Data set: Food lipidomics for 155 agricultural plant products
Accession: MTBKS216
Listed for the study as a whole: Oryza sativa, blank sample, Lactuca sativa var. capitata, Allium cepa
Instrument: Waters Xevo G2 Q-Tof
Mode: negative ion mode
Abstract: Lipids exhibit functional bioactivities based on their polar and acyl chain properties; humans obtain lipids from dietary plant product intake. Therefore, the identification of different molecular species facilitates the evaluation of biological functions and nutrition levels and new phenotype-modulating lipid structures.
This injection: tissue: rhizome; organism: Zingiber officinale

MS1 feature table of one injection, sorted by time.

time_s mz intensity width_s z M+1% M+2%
197 669.447 3.2e2 2 - - -
197 759.493 4.3e2 5 - - -
197 549.400 1.9e2 2 - - -
198 662.478 4.0e2 4 - - -
198 725.488 3.8e2 5 - - -
198 818.547 2.4e2 4 - - -
198 324.711 1.9e2 3 - - -
198 734.474 6.4e2 6 1 49 -
198 605.466 3.5e2 4 - - -
198 159.980 2.7e2 3 - - -
198 732.522 3.8e2 3 - - -
199 649.446 3.6e2 3 - - -
199 785.504 2.9e2 2 - - -
199 199.805 5.7e2 1 - - -
199 718.500 2.0e2 3 - - -
199 686.448 1.7e2 4 - - -
199 742.502 1.7e2 3 - - -
200 301.213 7.2e2 2 - - -
200 759.478 6.0e2 7 - - -
200 702.440 4.4e2 2 - - -
200 221.842 3.6e2 3 - - -
200 833.523 5.3e2 3 - - -
200 738.492 2.9e2 2 - - -
200 101.932 2.4e2 2 - - -
200 805.513 2.8e2 2 - - -
200 636.419 1.7e2 3 - - -
200 219.844 5.0e2 4 - - -
200 159.976 3.1e2 2 - - -
200 829.495 2.4e2 2 - - -
201 197.808 6.8e2 4 - - -
201 715.472 4.1e2 2 - - -
201 835.532 2.7e2 3 1 66 -
201 572.374 3.4e2 3 - - -
201 349.236 3.4e2 2 - - -
201 402.163 2.7e2 2 - - -
201 302.225 2.0e2 2 - - -
201 695.455 4.4e2 6 - - -
201 159.979 4.3e2 2 - - -
201 671.450 3.5e2 3 - - -
201 689.438 2.9e2 4 - - -
201 634.450 2.3e2 1 - - -
201 317.215 6.0e2 2 - - -
201 566.416 5.7e2 3 - - -
201 760.514 2.1e2 2 - - -
202 109.041 6.0e2 5 - - -
202 691.437 2.7e2 2 - - -
203 667.453 1.7e2 6 - - -
203 695.463 5.4e2 4 - - -
203 841.499 3.1e2 4 - - -
203 142.878 2.0e2 5 - - -
204 638.421 8.6e2 6 - - -
204 1197.855 7.0e2 4 - - -
204 660.449 5.6e2 6 - - -
204 665.442 2.9e2 2 - - -
204 663.451 2.8e2 5 - - -
204 492.325 1.7e2 6 - - -
204 616.434 2.6e2 8 - - -
205 817.484 6.7e2 3 1 27 -
205 661.444 4.2e2 3 - - -
205 669.452 3.6e2 6 - - -
206 669.440 5.4e2 8 - - -
206 697.459 2.6e2 7 - - -
207 618.475 5.7e2 5 - - -
207 101.935 4.0e2 5 - - -
207 191.020 2.4e2 4 - - -
208 144.883 2.8e2 15 - - -
208 808.515 1.7e2 6 - - -
208 574.395 3.4e2 4 - - -
208 736.479 3.3e2 4 - - -
208 322.717 1.9e2 5 - - -
209 838.431 5.8e2 7 - - -
209 734.480 8.4e2 3 - - -
209 1478.015 5.7e2 2 - - -
209 839.437 5.4e2 4 - - -
209 667.445 3.0e2 4 - - -
209 159.978 2.0e2 4 - - -
209 844.523 1.7e2 3 - - -
210 837.475 5.8e2 4 - - -
210 111.009 3.3e2 4 - - -
210 144.925 2.1e2 5 - - -
210 901.341 2.1e2 3 - - -
210 781.517 1.6e2 3 - - -
210 767.489 5.4e2 3 - - -
210 669.461 5.1e2 5 1 34 -
210 197.805 4.4e2 3 - - -
210 109.042 3.8e2 9 - - -
210 718.492 2.7e2 6 - - -
211 317.212 7.9e2 8 1 21 -
211 765.485 5.4e2 4 - - -
211 672.477 4.0e2 8 - - -
211 707.444 1.8e2 5 - - -
212 1033.537 5.6e2 4 - - -
212 1572.022 2.6e2 4 - - -
212 787.491 2.2e2 5 1 41 -
213 930.481 4.7e2 6 - - -
213 137.032 2.3e2 6 - - -
214 929.466 6.3e2 6 - - -
214 820.507 4.8e2 5 1 44 -
214 322.702 4.1e2 5 - - -
215 860.531 2.9e2 4 - - -
215 102.933 2.1e2 3 - - -
216 793.507 4.5e2 6 1 46 -
216 925.492 2.2e2 2 - - -
216 756.480 6.3e2 5 - - -
216 101.934 2.3e2 2 - - -
216 732.517 1.6e2 5 - - -
216 695.466 7.6e2 3 - - -
216 355.319 5.1e2 4 - - -
216 195.811 3.6e2 6 - - -
217 671.467 7.7e2 10 - - -
217 812.491 3.5e2 2 - - -
217 735.484 3.7e2 2 - - -
217 322.717 2.7e2 4 - - -
217 724.457 1.9e2 7 - - -
217 197.807 5.7e2 3 - - -
217 698.481 2.6e2 5 - - -
217 809.515 2.4e2 3 - - -
217 844.412 2.4e2 2 - - -
217 791.497 6.3e2 4 - - -
217 820.497 2.1e2 3 - - -
218 845.526 8.6e2 2 - - -
218 148.050 2.0e2 4 - - -
218 672.456 3.0e2 6 - - -
218 757.481 3.0e2 4 - - -
219 714.504 8.5e2 2 - - -
219 669.463 3.0e2 3 - - -
219 732.489 2.8e2 3 - - -
219 299.205 2.3e2 3 - - -
219 144.882 4.2e2 6 - - -
219 784.514 4.0e2 3 - - -
219 843.407 2.7e2 5 - - -
219 758.481 2.7e2 4 - - -
220 772.522 4.2e2 2 - - -
220 690.519 3.8e2 3 - - -
220 746.503 3.3e2 5 - - -
220 832.513 2.7e2 1 - - -
220 536.412 2.7e2 3 - - -
220 715.507 2.6e2 3 - - -
220 782.500 2.5e2 4 - - -
220 829.519 2.3e2 2 - - -
220 695.464 6.5e2 4 1 41 -
220 109.040 6.4e2 11 - - -
220 841.454 6.1e2 2 - - -
220 669.447 4.5e2 7 - - -
220 159.974 2.4e2 2 - - -
220 180.839 8.5e2 12 - - -
220 485.280 2.0e2 4 - - -
221 1575.058 2.3e2 4 - - -
223 1000.589 6.1e2 4 - - -
223 299.199 4.6e2 5 - - -
223 1541.989 7.8e2 3 1 61 -
224 657.456 5.2e2 5 - - -
224 719.482 5.2e2 5 - - -
224 191.019 3.2e2 3 - - -
224 1011.404 2.1e2 3 - - -
224 698.477 5.7e2 5 - - -
225 100.935 7.4e2 10 - - -
225 301.218 6.4e2 5 - - -
225 618.454 2.4e2 5 - - -
225 317.209 3.1e2 6 - - -
226 823.533 2.7e2 5 - - -
227 814.506 2.4e2 8 - - -
229 764.520 7.7e2 8 - - -
229 775.541 7.4e2 8 - - -
229 121.042 2.0e2 9 - - -
230 766.524 8.2e2 8 - - -
230 1420.971 3.1e2 7 - - -
230 760.513 2.5e2 18 - - -
230 1505.024 2.3e2 8 - - -
232 849.531 4.8e2 7 - - -
232 279.234 2.9e2 17 - - -
233 142.882 2.5e2 18 - - -
233 689.499 2.1e2 12 - - -
234 1053.607 4.3e2 5 - - -
234 978.582 3.7e2 6 - - -
234 714.506 3.2e2 9 - - -
236 796.538 1.7e2 8 - - -
239 741.525 3.1e2 9 - - -
239 817.540 3.1e2 10 - - -
239 136.051 1.8e2 15 - - -
240 144.879 1.8e2 5 - - -
241 811.521 3.5e2 5 - - -
241 158.971 1.9e2 6 - - -
243 830.545 3.3e2 9 - - -
245 694.459 1.7e2 15 - - -
247 779.550 5.5e2 5 - - -
247 794.553 3.7e2 9 - - -
248 815.575 4.5e2 6 - - -
248 990.626 3.5e2 8 - - -
248 324.705 2.9e2 10 - - -
250 814.551 5.8e2 12 - - -
250 799.564 5.1e2 6 - - -
250 299.203 3.8e2 21 - - -
251 1457.070 2.4e2 6 - - -
252 802.787 7.0e2 7 - - -
252 109.038 3.7e2 23 - - -
252 1453.027 3.2e2 5 - - -
252 397.367 2.8e2 6 - - -
253 1431.027 7.2e2 5 - - -
253 1430.044 4.8e2 11 - - -
